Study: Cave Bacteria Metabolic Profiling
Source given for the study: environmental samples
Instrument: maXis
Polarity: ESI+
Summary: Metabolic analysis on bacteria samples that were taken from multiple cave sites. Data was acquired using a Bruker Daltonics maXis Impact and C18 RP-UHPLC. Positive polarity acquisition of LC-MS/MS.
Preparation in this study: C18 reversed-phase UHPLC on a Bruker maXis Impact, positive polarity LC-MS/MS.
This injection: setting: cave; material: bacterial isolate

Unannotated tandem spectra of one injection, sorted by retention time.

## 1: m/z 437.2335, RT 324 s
71.090 | 9; 84.081 | 13; 104.108 | 11; 110.034 | 10; 136.077 | 12; 142.901 | 11; 144.084 | 10; 150.062 | 13; 168.866 | 10; 172.098 | 25; 173.105 | 10; 179.034 | 9; 183.147 | 10; 191.077 | 10; 194.083 | 10; 203.871 | 9; 214.109 | 11; 227.108 | 9; 230.994 | 9; 247.081 | 13; 253.157 | 9; 254.097 | 9; 255.085 | 9; 257.043 | 11; 263.173 | 9; 295.099 | 14; 306.016 | 11; 313.935 | 10; 316.112 | 13; 340.869 | 10; 356.210 | 10; 380.048 | 10; 386.214 | 11; 396.284 | 9; 398.261 | 10; 437.236 | 100

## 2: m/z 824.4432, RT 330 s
84.083 | 20; 120.078 | 27; 129.100 | 28; 142.121 | 16; 172.099 | 18; 183.112 | 24; 183.151 | 12; 185.052 | 16; 187.069 | 13; 187.142 | 100; 191.102 | 40; 197.130 | 62; 198.128 | 14; 199.181 | 34; 200.184 | 12; 201.123 | 18; 215.138 | 62; 216.141 | 23; 219.161 | 13; 227.175 | 26; 228.137 | 13; 228.170 | 13; 229.116 | 12; 243.133 | 23; 244.096 | 12; 258.143 | 12; 277.118 | 34; 310.212 | 78; 311.210 | 21; 328.219 | 28; 331.173 | 12; 356.221 | 18; 357.221 | 20; 405.214 | 13; 470.263 | 12; 618.320 | 12

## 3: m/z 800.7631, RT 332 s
84.045 | 15; 86.096 | 73; 91.063 | 17; 120.080 | 33; 129.102 | 43; 187.143 | 100; 197.129 | 53; 199.182 | 39; 215.139 | 80; 216.144 | 15; 219.130 | 31; 227.178 | 27; 231.111 | 26; 243.131 | 26; 244.097 | 14; 277.118 | 21; 292.098 | 15; 310.211 | 49; 311.215 | 20; 328.221 | 25; 356.210 | 15; 356.235 | 30; 357.175 | 24; 357.219 | 19; 364.185 | 16; 377.031 | 16; 405.221 | 16; 429.161 | 18; 457.257 | 22; 513.104 | 14; 521.767 | 16; 534.471 | 14; 588.274 | 23; 604.355 | 14; 606.299 | 15; 753.360 | 17

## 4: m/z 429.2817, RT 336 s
84.083 | 14; 106.046 | 9; 115.086 | 8; 129.100 | 10; 133.064 | 18; 156.936 | 10; 156.970 | 9; 160.111 | 9; 168.068 | 9; 171.068 | 10; 171.998 | 8; 172.094 | 9; 174.901 | 10; 175.109 | 18; 181.026 | 13; 182.092 | 9; 183.040 | 9; 187.107 | 9; 204.002 | 10; 211.017 | 9; 227.062 | 9; 247.006 | 10; 257.152 | 12; 269.125 | 9; 287.125 | 9; 301.046 | 9; 305.008 | 8; 305.119 | 10; 307.066 | 10; 330.024 | 9; 362.972 | 10; 385.164 | 13; 388.040 | 10; 392.970 | 10; 393.155 | 9; 429.283 | 100

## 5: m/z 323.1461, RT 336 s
79.050 | 9; 95.085 | 7; 110.067 | 7; 113.060 | 9; 126.054 | 8; 127.020 | 8; 136.074 | 7; 142.089 | 7; 153.058 | 7; 166.077 | 8; 167.012 | 10; 172.107 | 9; 176.141 | 8; 183.070 | 9; 193.082 | 7; 215.128 | 8; 216.159 | 9; 221.076 | 7; 227.985 | 20; 230.000 | 13; 234.902 | 7; 238.879 | 8; 246.040 | 8; 251.122 | 19; 252.149 | 8; 253.958 | 9; 260.012 | 37; 263.173 | 7; 278.023 | 43; 290.018 | 25; 290.979 | 9; 304.744 | 7; 308.033 | 31; 311.057 | 7; 321.202 | 10; 323.145 | 100

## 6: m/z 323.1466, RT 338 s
84.957 | 17; 86.061 | 10; 93.012 | 9; 97.005 | 9; 97.969 | 8; 103.054 | 8; 109.103 | 9; 110.054 | 8; 112.989 | 8; 131.000 | 10; 139.965 | 8; 149.101 | 10; 150.096 | 8; 159.057 | 9; 183.004 | 11; 189.940 | 13; 202.169 | 8; 213.124 | 8; 227.950 | 8; 230.001 | 12; 231.088 | 8; 236.107 | 8; 245.995 | 9; 250.942 | 8; 251.123 | 31; 252.129 | 12; 260.011 | 8; 275.091 | 8; 278.022 | 14; 283.964 | 8; 285.101 | 8; 290.022 | 39; 307.258 | 9; 308.030 | 43; 315.056 | 8; 323.147 | 100

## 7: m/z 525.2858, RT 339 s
101.072 | 10; 129.098 | 14; 140.106 | 7; 160.109 | 8; 187.107 | 8; 232.134 | 7; 233.147 | 7; 246.026 | 20; 252.055 | 9; 254.056 | 8; 261.076 | 8; 277.076 | 9; 279.032 | 11; 297.178 | 8; 307.186 | 7; 308.685 | 7; 321.143 | 8; 333.961 | 7; 334.182 | 8; 335.033 | 7; 336.148 | 8; 339.806 | 7; 341.423 | 8; 344.984 | 8; 351.196 | 8; 362.994 | 8; 370.111 | 8; 387.195 | 8; 393.230 | 7; 405.345 | 8; 426.164 | 7; 450.229 | 8; 456.689 | 7; 461.946 | 7; 474.717 | 8; 525.285 | 100

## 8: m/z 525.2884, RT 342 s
120.080 | 7; 133.086 | 8; 135.116 | 7; 138.053 | 15; 143.127 | 7; 150.067 | 6; 153.075 | 7; 161.036 | 7; 167.041 | 8; 168.060 | 6; 177.071 | 7; 194.083 | 7; 197.124 | 7; 204.883 | 8; 212.055 | 7; 272.890 | 6; 274.073 | 8; 276.983 | 6; 287.145 | 7; 290.937 | 7; 299.159 | 11; 314.957 | 8; 322.388 | 8; 335.106 | 7; 339.941 | 7; 340.161 | 7; 341.232 | 7; 356.442 | 6; 360.680 | 7; 377.077 | 8; 379.036 | 7; 433.243 | 7; 461.463 | 7; 481.162 | 6; 489.913 | 7; 525.287 | 100

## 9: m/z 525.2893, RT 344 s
89.065 | 9; 110.071 | 7; 116.069 | 7; 120.080 | 7; 127.881 | 7; 135.935 | 7; 138.056 | 10; 145.069 | 7; 149.012 | 7; 168.064 | 11; 172.094 | 13; 174.063 | 7; 225.054 | 7; 228.010 | 7; 244.140 | 7; 245.060 | 7; 247.043 | 7; 254.101 | 7; 260.051 | 7; 264.063 | 8; 267.107 | 8; 268.143 | 7; 276.980 | 7; 285.057 | 7; 299.090 | 7; 311.064 | 8; 322.238 | 8; 328.188 | 8; 363.407 | 7; 376.151 | 7; 385.125 | 7; 394.031 | 7; 425.241 | 7; 474.938 | 7; 517.271 | 11; 525.286 | 100

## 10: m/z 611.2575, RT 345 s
81.070 | 3; 95.088 | 5; 97.124 | 2; 98.982 | 8; 124.120 | 3; 155.010 | 24; 156.926 | 3; 173.018 | 3; 187.094 | 2; 211.037 | 5; 225.108 | 2; 229.047 | 5; 229.211 | 2; 234.976 | 7; 239.100 | 3; 240.979 | 3; 247.054 | 3; 255.165 | 3; 279.171 | 2; 285.242 | 100; 286.245 | 22; 290.999 | 3; 291.184 | 3; 293.210 | 2; 309.011 | 8; 333.877 | 2; 337.097 | 2; 355.100 | 2; 395.998 | 2; 405.228 | 2; 410.963 | 2; 413.485 | 2; 421.231 | 3; 446.382 | 3; 484.079 | 2; 605.254 | 2

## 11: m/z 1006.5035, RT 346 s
126.054 | 18; 138.055 | 16; 144.065 | 3; 168.065 | 18; 169.071 | 3; 186.076 | 22; 187.080 | 3; 204.087 | 100; 205.089 | 11; 206.089 | 3; 366.139 | 75; 367.141 | 13; 368.143 | 2

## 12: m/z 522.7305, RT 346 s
96.042 | 14; 98.975 | 16; 109.028 | 14; 126.053 | 45; 130.999 | 27; 138.055 | 100; 139.061 | 27; 144.066 | 50; 150.050 | 18; 158.997 | 56; 168.065 | 44; 177.008 | 30; 182.993 | 21; 185.012 | 14; 186.075 | 50; 189.005 | 16; 203.022 | 29; 203.050 | 19; 204.086 | 31; 212.048 | 13; 219.021 | 13; 259.138 | 19; 268.145 | 24; 277.151 | 13; 284.069 | 14; 293.055 | 28; 299.184 | 15; 311.065 | 19; 341.196 | 16; 360.676 | 18; 366.136 | 22; 404.085 | 16; 442.193 | 13; 442.220 | 13; 517.263 | 52; 518.271 | 22

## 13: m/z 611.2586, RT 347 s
56.019 | 6; 95.088 | 6; 98.986 | 6; 123.991 | 6; 155.011 | 23; 155.073 | 6; 158.992 | 7; 164.890 | 6; 168.069 | 8; 186.070 | 7; 200.139 | 5; 211.033 | 9; 212.052 | 5; 229.046 | 7; 234.982 | 6; 247.051 | 8; 284.071 | 5; 285.243 | 100; 285.292 | 6; 286.245 | 24; 287.247 | 7; 293.016 | 6; 295.037 | 6; 310.724 | 6; 310.784 | 7; 311.043 | 7; 315.236 | 6; 317.119 | 7; 319.205 | 6; 393.703 | 6; 395.476 | 6; 409.166 | 6; 465.730 | 6; 481.109 | 6; 522.724 | 7; 541.694 | 6

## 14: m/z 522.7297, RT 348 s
96.042 | 16; 98.975 | 15; 110.973 | 11; 126.055 | 47; 131.001 | 21; 138.055 | 100; 139.057 | 24; 144.064 | 26; 150.053 | 14; 158.996 | 49; 168.065 | 45; 170.997 | 16; 177.009 | 26; 186.076 | 43; 189.007 | 10; 191.036 | 23; 201.007 | 14; 204.087 | 42; 219.019 | 19; 259.138 | 12; 268.140 | 17; 293.053 | 31; 299.190 | 10; 311.062 | 19; 317.201 | 21; 341.200 | 14; 348.130 | 11; 359.207 | 14; 366.141 | 13; 373.227 | 12; 387.236 | 10; 441.700 | 14; 442.208 | 10; 443.229 | 12; 517.268 | 47; 518.267 | 15

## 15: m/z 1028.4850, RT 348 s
126.052 | 4; 138.053 | 8; 138.078 | 3; 140.075 | 3; 168.064 | 3; 169.077 | 3; 181.130 | 3; 186.078 | 7; 204.088 | 7; 312.036 | 3; 321.357 | 3; 340.146 | 3; 366.138 | 9; 367.139 | 6; 442.211 | 3; 442.741 | 3; 454.236 | 3; 522.727 | 10; 523.232 | 14; 523.738 | 4; 524.226 | 6; 550.176 | 7; 620.752 | 3; 630.287 | 4; 643.359 | 3; 786.327 | 4; 827.404 | 3; 864.402 | 6; 865.383 | 3; 866.502 | 3; 1025.372 | 3; 1025.494 | 5; 1025.982 | 3; 1026.481 | 5; 1026.970 | 5; 1028.485 | 100

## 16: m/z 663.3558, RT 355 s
97.032 | 2; 127.039 | 3; 135.125 | 1; 143.034 | 3; 209.081 | 1; 252.917 | 2; 270.001 | 1; 270.932 | 3; 290.934 | 3; 298.956 | 1; 299.255 | 5; 301.083 | 2; 308.944 | 5; 329.085 | 2; 331.162 | 2; 346.959 | 3; 364.970 | 7; 373.229 | 2; 382.983 | 2; 409.666 | 1; 437.192 | 32; 438.197 | 10; 439.206 | 2; 498.293 | 3; 498.801 | 2; 501.302 | 10; 502.309 | 3; 502.384 | 2; 509.221 | 2; 515.154 | 3; 553.163 | 2; 571.180 | 6; 572.171 | 4; 660.849 | 2; 661.352 | 2; 663.355 | 100

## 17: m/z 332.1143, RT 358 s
47.927 | 7; 85.919 | 7; 95.085 | 20; 97.104 | 9; 112.993 | 13; 134.096 | 7; 136.930 | 100; 140.927 | 8; 154.941 | 75; 163.965 | 9; 172.952 | 23; 190.963 | 10; 191.005 | 10; 191.989 | 7; 192.957 | 19; 193.961 | 8; 194.967 | 7; 198.883 | 9; 205.087 | 7; 210.966 | 9; 216.898 | 62; 228.979 | 15; 234.908 | 57; 246.989 | 11; 252.918 | 61; 254.920 | 7; 254.957 | 7; 256.925 | 8; 270.929 | 52; 272.922 | 46; 290.934 | 62; 291.929 | 8; 308.946 | 75; 309.948 | 9; 310.950 | 10; 326.949 | 11

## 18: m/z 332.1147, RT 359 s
71.947 | 6; 98.981 | 9; 101.004 | 5; 118.919 | 10; 127.073 | 5; 136.930 | 100; 137.101 | 6; 151.079 | 6; 154.941 | 33; 164.939 | 5; 172.951 | 17; 175.132 | 6; 182.989 | 14; 190.963 | 11; 192.956 | 21; 198.885 | 6; 210.967 | 9; 214.799 | 6; 215.050 | 6; 216.898 | 22; 227.140 | 5; 228.977 | 12; 234.907 | 55; 246.984 | 6; 252.919 | 48; 270.928 | 30; 271.135 | 8; 272.925 | 17; 284.995 | 5; 290.933 | 38; 290.998 | 6; 294.931 | 6; 300.280 | 6; 308.944 | 47; 308.983 | 8; 326.958 | 8

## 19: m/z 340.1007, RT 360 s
123.110 | 9; 130.051 | 9; 136.931 | 9; 146.081 | 9; 150.016 | 10; 173.024 | 8; 183.078 | 17; 188.923 | 13; 192.980 | 8; 195.112 | 9; 197.027 | 11; 210.927 | 9; 226.937 | 16; 229.114 | 10; 232.871 | 12; 244.951 | 14; 245.100 | 10; 248.887 | 12; 250.881 | 59; 254.881 | 12; 257.959 | 9; 258.885 | 12; 264.128 | 12; 268.890 | 100; 269.893 | 13; 285.890 | 12; 286.899 | 9; 288.897 | 12; 296.165 | 15; 298.104 | 9; 302.213 | 8; 305.918 | 10; 306.908 | 25; 313.210 | 8; 322.273 | 9; 324.933 | 18

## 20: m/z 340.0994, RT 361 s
112.974 | 9; 123.115 | 10; 155.143 | 10; 160.965 | 9; 166.972 | 10; 171.969 | 12; 174.097 | 9; 185.986 | 9; 188.926 | 12; 189.095 | 10; 196.954 | 11; 206.940 | 12; 207.116 | 10; 216.881 | 9; 217.148 | 9; 226.938 | 14; 232.869 | 48; 240.865 | 9; 250.880 | 54; 256.133 | 9; 257.027 | 9; 257.222 | 12; 260.873 | 15; 266.898 | 9; 268.892 | 100; 277.182 | 9; 285.894 | 9; 286.907 | 16; 288.900 | 11; 306.913 | 26; 307.906 | 10; 308.922 | 9; 315.120 | 9; 319.130 | 9; 324.915 | 27; 338.254 | 9

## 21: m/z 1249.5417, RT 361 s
155.011 | 6; 173.021 | 2; 229.047 | 8; 247.056 | 8; 299.258 | 100; 300.261 | 22; 301.262 | 4; 309.013 | 9; 383.052 | 2; 401.065 | 4; 435.250 | 5; 515.214 | 3; 589.250 | 2; 607.261 | 10; 625.275 | 12; 626.275 | 5

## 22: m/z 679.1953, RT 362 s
86.094 | 9; 95.090 | 9; 232.880 | 12; 244.950 | 10; 250.880 | 25; 250.914 | 8; 268.891 | 43; 268.928 | 8; 269.888 | 10; 286.902 | 20; 288.892 | 11; 299.259 | 18; 300.265 | 13; 304.919 | 11; 306.844 | 8; 306.907 | 65; 308.906 | 9; 310.273 | 10; 324.919 | 47; 327.915 | 9; 334.913 | 10; 340.157 | 8; 347.937 | 11; 362.932 | 100; 362.991 | 10; 363.933 | 19; 364.929 | 12; 380.948 | 17; 382.945 | 12; 437.195 | 39; 438.198 | 15; 569.138 | 10; 587.144 | 41; 588.150 | 8; 589.144 | 10; 677.439 | 10

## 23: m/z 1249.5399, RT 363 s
84.045 | 2; 155.010 | 7; 212.081 | 2; 229.049 | 4; 234.980 | 3; 247.058 | 10; 291.006 | 3; 299.257 | 100; 300.261 | 23; 301.264 | 4; 309.016 | 6; 383.048 | 6; 401.063 | 3; 421.185 | 2; 435.254 | 3; 453.260 | 4; 607.264 | 13; 625.272 | 7; 647.260 | 2; 961.419 | 2

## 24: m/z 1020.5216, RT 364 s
50.998 | 2; 54.084 | 3; 97.025 | 2; 126.055 | 16; 127.060 | 2; 128.857 | 2; 138.053 | 10; 144.065 | 7; 145.076 | 2; 168.066 | 23; 168.102 | 2; 173.055 | 2; 186.075 | 34; 204.031 | 2; 204.087 | 100; 205.091 | 6; 366.140 | 51; 366.195 | 3; 367.143 | 12; 368.143 | 3; 369.270 | 2; 374.969 | 2; 401.286 | 4; 474.302 | 2; 495.999 | 2; 515.250 | 2; 554.220 | 2; 574.790 | 2; 602.197 | 2; 640.650 | 2; 651.122 | 2; 654.637 | 2; 663.352 | 6; 694.117 | 2; 701.168 | 2; 870.756 | 2

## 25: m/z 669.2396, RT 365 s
158.972 | 10; 179.795 | 10; 181.101 | 10; 198.974 | 100; 216.982 | 14; 219.006 | 10; 229.017 | 12; 274.106 | 12; 278.942 | 13; 291.019 | 31; 299.260 | 19; 300.261 | 18; 310.710 | 12; 332.144 | 10; 352.975 | 28; 353.947 | 12; 354.943 | 15; 355.115 | 10; 362.961 | 10; 370.987 | 11; 397.055 | 12; 400.903 | 10; 423.187 | 51; 424.189 | 22; 437.198 | 23; 441.191 | 23; 464.333 | 13; 515.236 | 31; 577.186 | 22; 577.281 | 10; 577.748 | 10; 578.206 | 15; 578.810 | 10; 625.247 | 14; 634.832 | 10; 669.237 | 59

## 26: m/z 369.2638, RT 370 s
85.026 | 30; 109.098 | 18; 116.964 | 21; 123.117 | 28; 126.964 | 22; 127.037 | 22; 130.982 | 23; 131.000 | 14; 132.961 | 20; 141.961 | 18; 144.958 | 17; 146.973 | 38; 148.988 | 15; 158.975 | 16; 164.984 | 100; 169.964 | 16; 170.972 | 24; 182.977 | 15; 186.968 | 19; 188.984 | 22; 198.967 | 31; 201.995 | 14; 204.989 | 13; 206.995 | 62; 208.993 | 17; 216.980 | 36; 218.996 | 35; 219.168 | 13; 230.998 | 23; 259.033 | 19; 277.004 | 15; 291.014 | 22; 297.153 | 23; 309.028 | 21; 310.034 | 14; 333.172 | 23

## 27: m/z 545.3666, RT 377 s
100.020 | 4; 127.954 | 4; 133.058 | 4; 138.057 | 7; 144.063 | 4; 151.151 | 5; 172.094 | 4; 178.981 | 4; 186.075 | 5; 186.972 | 5; 194.948 | 5; 204.085 | 8; 221.073 | 4; 239.994 | 4; 254.098 | 4; 258.009 | 10; 262.120 | 4; 268.109 | 5; 276.014 | 15; 277.053 | 4; 285.138 | 4; 289.143 | 4; 291.016 | 4; 300.984 | 4; 318.032 | 5; 324.906 | 4; 325.719 | 4; 332.999 | 4; 335.151 | 6; 367.051 | 4; 416.044 | 4; 436.975 | 4; 460.678 | 4; 503.329 | 9; 516.370 | 4; 545.366 | 100

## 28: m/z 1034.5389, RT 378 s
126.055 | 26; 127.055 | 2; 138.055 | 15; 144.068 | 4; 168.066 | 17; 169.067 | 2; 186.077 | 30; 187.080 | 5; 204.087 | 100; 205.089 | 11; 206.091 | 2; 366.140 | 65; 367.142 | 13; 368.144 | 2; 397.293 | 2; 663.367 | 3

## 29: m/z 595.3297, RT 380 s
97.906 | 8; 105.086 | 9; 109.099 | 10; 112.036 | 10; 116.076 | 9; 172.094 | 9; 181.093 | 8; 183.121 | 9; 198.005 | 9; 261.164 | 8; 266.969 | 10; 273.126 | 10; 311.043 | 8; 315.189 | 8; 317.142 | 42; 318.146 | 12; 321.136 | 9; 323.163 | 11; 335.152 | 100; 336.100 | 9; 336.158 | 16; 337.103 | 11; 338.243 | 8; 346.082 | 8; 348.215 | 10; 353.163 | 58; 354.165 | 12; 355.164 | 10; 392.210 | 9; 449.677 | 11; 497.098 | 9; 540.282 | 9; 541.252 | 9; 584.735 | 8; 589.021 | 9; 595.331 | 12

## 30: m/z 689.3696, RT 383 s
111.123 | 2; 128.983 | 2; 153.048 | 3; 172.104 | 3; 187.107 | 2; 204.144 | 2; 249.238 | 2; 257.027 | 2; 260.157 | 2; 270.936 | 2; 273.156 | 2; 275.127 | 2; 275.154 | 2; 299.262 | 2; 317.130 | 2; 340.231 | 2; 341.269 | 2; 349.006 | 3; 353.700 | 2; 357.103 | 2; 362.124 | 2; 373.069 | 2; 379.156 | 2; 387.089 | 2; 395.152 | 2; 412.132 | 2; 464.774 | 2; 470.254 | 2; 496.163 | 2; 499.569 | 2; 527.320 | 9; 528.317 | 5; 597.231 | 3; 609.271 | 2; 687.367 | 2; 689.372 | 100

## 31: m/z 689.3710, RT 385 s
107.962 | 18; 110.069 | 17; 129.103 | 16; 142.948 | 15; 169.139 | 15; 200.972 | 17; 256.989 | 18; 287.199 | 15; 291.113 | 16; 293.165 | 17; 301.180 | 16; 315.910 | 17; 317.077 | 15; 321.243 | 15; 327.008 | 17; 336.957 | 16; 363.017 | 18; 380.245 | 18; 391.238 | 18; 414.217 | 18; 423.188 | 23; 425.963 | 15; 440.255 | 16; 440.710 | 15; 441.311 | 15; 441.687 | 16; 454.190 | 16; 498.188 | 17; 515.236 | 23; 518.290 | 16; 519.096 | 18; 534.172 | 16; 558.245 | 16; 592.703 | 17; 661.234 | 15; 689.371 | 100

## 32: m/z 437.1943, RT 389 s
97.027 | 51; 110.974 | 24; 119.089 | 22; 120.083 | 23; 130.088 | 49; 131.002 | 23; 134.055 | 25; 135.081 | 29; 172.112 | 21; 181.104 | 22; 183.100 | 26; 186.111 | 32; 197.169 | 22; 234.135 | 25; 244.087 | 24; 266.222 | 21; 269.032 | 24; 269.074 | 22; 274.953 | 21; 284.692 | 32; 286.179 | 24; 286.866 | 26; 311.077 | 23; 322.923 | 23; 327.098 | 22; 327.242 | 30; 328.160 | 22; 342.129 | 21; 351.767 | 21; 379.296 | 23; 380.237 | 26; 387.829 | 24; 421.156 | 29; 429.206 | 23; 435.295 | 24; 437.193 | 100

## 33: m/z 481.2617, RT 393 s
71.068 | 9; 79.053 | 9; 87.043 | 7; 93.944 | 6; 97.992 | 6; 115.039 | 8; 118.864 | 6; 129.103 | 6; 133.970 | 8; 153.048 | 7; 172.096 | 10; 185.133 | 7; 186.116 | 6; 187.007 | 7; 190.120 | 6; 207.219 | 7; 219.156 | 6; 231.079 | 7; 235.154 | 6; 243.100 | 7; 248.072 | 6; 259.127 | 6; 264.044 | 8; 293.138 | 7; 296.195 | 7; 303.998 | 7; 317.229 | 6; 320.990 | 7; 353.192 | 8; 420.813 | 6; 437.253 | 7; 438.255 | 7; 477.918 | 7; 479.212 | 14; 479.249 | 7; 481.262 | 100

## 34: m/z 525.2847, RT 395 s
91.055 | 7; 112.879 | 6; 133.065 | 5; 149.962 | 5; 172.125 | 5; 191.104 | 6; 208.934 | 5; 219.975 | 5; 221.150 | 5; 228.986 | 5; 244.951 | 7; 257.154 | 6; 267.131 | 5; 271.090 | 10; 283.117 | 6; 284.112 | 5; 291.140 | 5; 296.990 | 5; 307.084 | 5; 317.007 | 5; 340.157 | 6; 341.196 | 5; 359.108 | 5; 359.213 | 6; 369.087 | 5; 369.135 | 8; 369.981 | 6; 375.866 | 5; 382.936 | 5; 385.094 | 5; 385.160 | 5; 413.033 | 6; 448.283 | 6; 450.807 | 6; 475.098 | 5; 525.286 | 100

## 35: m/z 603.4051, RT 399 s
120.080 | 6; 145.105 | 8; 149.053 | 6; 172.099 | 6; 193.118 | 8; 213.083 | 6; 215.102 | 7; 225.970 | 6; 229.049 | 6; 235.136 | 6; 237.042 | 7; 242.072 | 6; 260.054 | 7; 267.069 | 6; 282.997 | 6; 288.893 | 6; 289.180 | 6; 305.203 | 6; 311.243 | 6; 313.125 | 6; 323.073 | 6; 341.237 | 8; 354.920 | 6; 360.661 | 6; 364.200 | 7; 370.195 | 6; 374.945 | 6; 421.021 | 6; 427.207 | 6; 465.082 | 6; 489.275 | 6; 510.172 | 6; 554.629 | 6; 568.260 | 7; 579.249 | 6; 603.408 | 100

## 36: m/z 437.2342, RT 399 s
93.073 | 11; 109.027 | 8; 121.028 | 9; 121.067 | 9; 124.040 | 10; 131.093 | 10; 139.049 | 10; 141.004 | 8; 156.085 | 11; 169.049 | 9; 172.096 | 22; 173.073 | 8; 173.099 | 9; 175.132 | 9; 199.083 | 8; 205.127 | 8; 214.057 | 8; 219.085 | 9; 234.031 | 8; 245.032 | 9; 251.065 | 9; 277.023 | 10; 298.008 | 10; 304.189 | 8; 310.013 | 8; 321.197 | 9; 343.708 | 9; 344.202 | 9; 357.140 | 9; 362.216 | 11; 364.966 | 8; 370.249 | 9; 384.002 | 8; 409.111 | 10; 435.225 | 10; 437.235 | 100

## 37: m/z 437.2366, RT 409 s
130.082 | 7; 133.873 | 7; 137.057 | 7; 162.125 | 13; 163.040 | 6; 172.094 | 6; 179.045 | 7; 181.032 | 6; 188.925 | 6; 189.019 | 6; 191.175 | 7; 195.059 | 7; 196.059 | 7; 206.028 | 7; 223.141 | 8; 227.086 | 6; 231.094 | 7; 233.008 | 7; 235.137 | 7; 235.164 | 7; 240.988 | 7; 247.071 | 8; 266.946 | 8; 278.139 | 7; 296.011 | 8; 299.162 | 7; 309.158 | 7; 312.078 | 7; 312.271 | 7; 327.210 | 8; 343.060 | 7; 380.311 | 9; 401.177 | 10; 403.210 | 6; 435.209 | 8; 437.235 | 100

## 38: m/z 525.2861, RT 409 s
95.046 | 6; 110.068 | 7; 119.005 | 6; 139.086 | 7; 156.078 | 8; 169.031 | 7; 172.098 | 11; 180.997 | 6; 186.119 | 6; 190.157 | 6; 240.054 | 7; 241.983 | 6; 254.954 | 6; 256.063 | 7; 265.995 | 6; 271.093 | 7; 274.234 | 6; 293.118 | 6; 295.095 | 6; 312.184 | 6; 315.201 | 6; 320.161 | 6; 328.080 | 6; 328.221 | 6; 337.129 | 7; 340.099 | 6; 351.137 | 6; 361.077 | 6; 412.117 | 6; 414.484 | 6; 437.066 | 8; 477.250 | 6; 485.120 | 7; 514.938 | 6; 523.340 | 6; 525.287 | 100

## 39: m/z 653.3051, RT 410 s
81.066 | 8; 82.084 | 7; 90.978 | 6; 96.095 | 6; 109.099 | 7; 124.836 | 6; 137.029 | 6; 155.012 | 27; 172.096 | 9; 173.017 | 7; 211.035 | 10; 215.207 | 6; 215.899 | 6; 216.928 | 6; 229.047 | 11; 234.980 | 8; 236.978 | 6; 247.057 | 10; 247.831 | 6; 251.085 | 6; 253.217 | 6; 317.006 | 6; 321.186 | 6; 327.290 | 100; 327.346 | 5; 328.294 | 28; 328.361 | 5; 329.301 | 9; 369.194 | 5; 384.214 | 6; 395.184 | 6; 406.666 | 6; 413.270 | 9; 461.292 | 6; 463.274 | 12; 480.011 | 6

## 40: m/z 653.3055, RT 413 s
87.028 | 5; 95.082 | 15; 97.029 | 5; 97.101 | 6; 98.983 | 13; 109.025 | 6; 111.114 | 6; 123.121 | 5; 127.047 | 7; 137.004 | 5; 137.127 | 5; 141.070 | 5; 145.057 | 5; 155.008 | 27; 156.010 | 5; 173.018 | 5; 183.167 | 5; 207.895 | 5; 211.034 | 5; 229.046 | 12; 234.982 | 7; 247.057 | 5; 247.121 | 5; 251.083 | 6; 291.016 | 8; 298.104 | 5; 309.012 | 7; 319.105 | 5; 327.289 | 100; 328.293 | 19; 364.006 | 5; 374.245 | 5; 401.082 | 5; 419.180 | 6; 456.060 | 5; 457.326 | 5
